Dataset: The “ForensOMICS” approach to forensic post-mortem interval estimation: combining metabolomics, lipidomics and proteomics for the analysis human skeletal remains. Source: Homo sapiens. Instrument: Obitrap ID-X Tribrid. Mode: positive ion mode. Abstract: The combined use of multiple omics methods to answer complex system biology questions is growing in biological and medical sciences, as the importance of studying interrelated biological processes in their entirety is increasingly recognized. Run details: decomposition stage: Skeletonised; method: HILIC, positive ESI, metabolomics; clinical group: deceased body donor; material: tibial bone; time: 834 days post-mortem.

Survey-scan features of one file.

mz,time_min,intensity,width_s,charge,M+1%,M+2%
184.1325,2.23,7.7e4,7,-,-,-
512.4146,2.23,7.4e4,5,-,-,-
614.4824,2.23,7.0e4,14,-,-,-
568.4770,2.23,6.9e4,27,-,-,-
877.6626,2.23,6.5e4,13,-,-,-
203.0808,2.23,6.3e4,5,-,-,-
860.6642,2.24,2.1e5,6,1,73,-
571.3546,2.24,2.0e5,3,-,-,-
672.4639,2.26,1.5e5,5,-,-,-
245.1352,2.26,1.4e5,5,-,-,-
740.5071,2.26,1.3e5,6,2,73,-
201.1092,2.26,1.3e5,4,-,-,-
798.5474,2.26,1.1e5,6,2,103,-
156.0650,2.26,1.1e5,3,-,-,-
286.3097,2.26,9.8e4,3,-,-,-
151.0419,2.26,7.7e4,3,-,-,-
114.0545,2.26,7.5e4,5,-,-,-
269.2103,2.26,6.5e4,4,-,-,-
144.0651,2.27,1.6e5,6,-,-,-
593.3673,2.27,1.1e5,6,2,55,-
267.1795,2.28,7.6e4,5,-,-,-
686.8049,2.29,2.1e5,7,-,-,-
185.0915,2.29,1.7e5,6,-,-,-
820.5609,2.29,7.9e4,5,-,-,-
762.5180,2.29,7.0e4,6,-,-,-
784.5324,2.29,6.9e4,5,-,-,-
366.2249,2.30,2.2e5,5,-,-,-
344.2425,2.30,1.1e5,5,-,-,-
310.1366,2.31,1.0e5,7,-,-,-
207.0735,2.31,6.6e4,5,-,-,-
258.2784,2.32,3.0e5,4,-,-,-
228.2680,2.32,2.0e5,4,-,-,-
505.8902,2.33,3.5e5,5,-,-,-
215.1020,2.33,2.9e5,5,-,-,-
572.4305,2.33,2.3e5,16,2,39,-
721.5046,2.33,2.2e5,2,1,56,-
559.1377,2.33,2.1e5,5,-,-,-
621.3909,2.33,2.1e5,4,-,-,-
602.4411,2.33,1.9e5,5,-,-,-
569.0681,2.33,1.8e5,3,-,-,-
725.8336,2.33,1.8e5,5,-,-,-
491.8748,2.33,1.8e5,4,-,-,-
550.4178,2.33,1.8e5,27,2,50,-
183.1123,2.33,1.8e5,5,-,-,-
716.1559,2.33,1.7e5,6,-,-,-
660.9842,2.33,1.6e5,4,-,-,-
326.2317,2.33,1.5e5,6,-,-,-
237.0840,2.33,1.4e5,5,-,-,-
616.9583,2.33,1.4e5,2,-,-,-
558.8868,2.33,1.4e5,3,2,53,-
226.1180,2.33,1.3e5,5,-,-,-
687.1390,2.33,1.3e5,6,-,-,-
905.6942,2.33,1.3e5,6,-,-,-
582.4022,2.33,1.3e5,3,3,92,-
199.1072,2.33,1.3e5,7,-,-,-
538.0096,2.33,1.3e5,5,-,-,-
597.0776,2.33,1.3e5,3,-,-,-
174.0756,2.33,1.3e5,5,-,-,-
483.8773,2.33,1.2e5,12,-,-,-
493.9838,2.33,1.2e5,4,-,-,-
567.7266,2.33,1.1e5,4,3,82,-
288.1546,2.33,1.1e5,6,-,-,-
599.8803,2.33,1.1e5,3,-,-,-
709.9453,2.33,1.1e5,11,-,-,-
258.1440,2.33,1.0e5,6,-,-,-
638.9711,2.33,1.0e5,5,-,-,-
615.3806,2.33,1.0e5,5,-,-,-
139.0862,2.33,9.7e4,7,-,-,-
464.2988,2.33,9.1e4,6,-,-,-
646.9686,2.33,9.1e4,5,-,-,-
201.0865,2.33,8.9e4,6,-,-,-
708.5096,2.33,8.7e4,6,-,-,-
552.4817,2.33,8.6e4,12,-,-,-
151.0861,2.33,8.1e4,5,-,-,-
419.3150,2.33,8.0e4,29,-,-,-
565.3597,2.33,8.0e4,7,-,-,-
596.3765,2.33,7.5e4,4,-,-,-
272.1593,2.33,7.5e4,6,-,-,-
533.8409,2.33,7.3e4,7,-,-,-
921.6891,2.33,7.2e4,13,-,-,-
327.3807,2.33,7.2e4,13,-,-,-
688.4340,2.33,7.1e4,5,-,-,-
508.4559,2.33,6.8e4,22,-,-,-
280.1263,2.33,6.4e4,8,-,-,-
685.5636,2.33,6.3e4,8,-,-,-
319.1642,2.33,6.3e4,5,-,-,-
130.0858,2.34,8.2e4,5,-,-,-
273.1801,2.34,7.7e4,3,-,-,-
255.1332,2.34,7.3e4,6,-,-,-
187.1072,2.34,6.8e4,8,-,-,-
286.2733,2.35,1.1e5,3,-,-,-
173.0916,2.36,2.8e5,5,-,-,-
128.0702,2.36,2.7e5,5,-,-,-
238.1067,2.36,1.7e5,5,-,-,-
569.8940,2.36,1.3e5,4,2,92,-
273.1437,2.36,1.3e5,4,-,-,-
295.1255,2.36,1.0e5,3,-,-,-
211.0684,2.36,9.7e4,5,-,-,-
753.8469,2.37,3.9e5,5,1,38,-
715.8214,2.37,3.2e5,5,-,-,-
